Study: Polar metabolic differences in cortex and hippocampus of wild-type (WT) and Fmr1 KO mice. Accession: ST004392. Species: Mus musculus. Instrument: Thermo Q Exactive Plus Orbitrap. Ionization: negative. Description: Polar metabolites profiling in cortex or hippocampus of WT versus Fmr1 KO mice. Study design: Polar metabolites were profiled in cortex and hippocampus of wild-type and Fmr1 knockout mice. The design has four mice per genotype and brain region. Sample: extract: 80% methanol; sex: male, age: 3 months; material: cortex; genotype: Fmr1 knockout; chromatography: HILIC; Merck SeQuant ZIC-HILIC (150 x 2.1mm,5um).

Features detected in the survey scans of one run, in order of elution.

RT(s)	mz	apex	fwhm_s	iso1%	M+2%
242	155.070	4.0e4	20	-	-
242	388.074	2.9e4	42	-	-
243	134.041	1.9e5	6	-	-
245	121.028	2.7e5	17	-	-
245	143.107	2.4e5	84	-	-
245	204.066	8.8e4	17	-	-
245	289.075	8.6e4	28	-	-
245	212.002	5.2e4	17	-	-
245	136.053	4.0e4	24	-	-
246	131.035	1.7e5	13	-	-
246	130.040	1.5e5	29	-	-
246	157.051	1.5e5	36	-	-
246	186.078	1.2e5	26	-	-
246	175.062	9.4e4	17	-	-
246	177.077	8.0e4	17	-	-
246	110.035	7.0e4	37	-	-
246	93.008	6.7e4	82	-	-
246	189.077	6.7e4	26	-	-
246	149.046	6.6e4	37	-	-
246	198.078	6.4e4	30	-	-
246	213.089	5.7e4	30	-	-
246	187.062	5.6e4	16	-	-
246	134.071	5.0e4	9	-	-
246	116.024	4.7e4	11	-	-
246	200.093	4.7e4	14	-	-
246	133.040	4.3e4	22	-	-
246	108.055	4.2e4	23	-	-
246	119.024	4.1e4	30	-	-
246	158.046	3.6e4	33	-	-
246	166.061	3.5e4	17	-	-
246	592.282	3.1e4	36	-	-
246	150.030	2.9e4	22	-	-
246	578.266	2.9e4	35	-	-
246	350.072	5.0e4	27	-	-
246	332.061	4.0e4	25	-	-
248	134.041	2.3e5	7	-	-
248	92.024	2.3e5	30	-	-
248	170.996	2.0e5	179	-	-
248	448.041	1.9e5	39	-	-
248	148.051	1.8e5	33	-	-
248	82.028	1.7e5	39	-	-
248	118.040	1.6e5	42	-	-
248	150.066	1.4e5	17	-	-
248	329.085	1.3e5	30	-	-
248	163.062	1.3e5	37	-	-
248	136.050	1.2e5	43	-	-
248	133.051	1.2e5	32	-	-
248	123.055	1.1e5	45	-	-
248	304.063	1.1e5	28	-	-
248	147.067	1.1e5	17	-	-
248	82.040	1.0e5	23	-	-
248	187.108	9.8e4	40	-	-
248	122.035	9.7e4	16	-	-
248	162.066	9.5e4	32	-	-
248	124.051	9.0e4	23	-	-
248	188.092	7.6e4	42	-	-
248	504.222	7.6e4	33	26	-
248	215.103	7.4e4	46	-	-
248	134.030	7.0e4	17	-	-
248	173.046	6.6e4	10	-	-
248	571.143	5.8e4	27	-	-
248	138.066	5.4e4	43	-	-
248	366.015	5.0e4	24	26	-
248	99.019	4.3e4	39	-	-
248	123.019	4.1e4	24	-	-
248	165.077	3.6e4	40	-	-
248	97.039	3.6e4	23	-	-
248	183.067	3.6e4	19	-	-
248	344.038	3.2e4	41	-	-
248	243.099	3.1e4	26	-	-
248	477.178	1.1e5	27	-	-
249	90.008	2.1e5	10	-	-
249	556.172	6.6e4	26	-	-
249	146.071	6.4e4	36	-	-
249	252.088	5.9e4	27	-	-
249	114.018	5.8e4	22	-	-
249	96.055	5.2e4	37	-	-
249	459.131	3.7e4	18	-	-
249	96.008	3.7e4	23	-	-
249	193.036	3.4e4	30	-	-
251	91.029	2.0e5	9	-	-
251	121.051	1.7e5	37	-	-
251	637.161	1.7e5	23	-	-
251	222.077	1.0e5	26	-	-
251	808.271	7.8e4	20	43	-
251	455.133	5.0e4	33	-	-
251	364.107	4.1e4	23	-	-
251	243.135	3.7e4	30	-	-
251	378.123	3.5e4	20	-	-
251	314.136	3.4e4	32	-	-
251	161.082	3.3e4	10	-	-
251	164.046	3.1e4	11	-	-
251	162.022	2.9e4	30	-	-
251	577.151	8.9e4	28	26	-
251	404.034	4.2e4	33	-	-
252	304.045	1.1e5	32	-	-
252	139.006	4.9e4	56	-	-
252	494.190	4.3e4	21	-	-
252	204.033	3.7e4	43	-	-
252	292.086	3.2e4	39	-	-
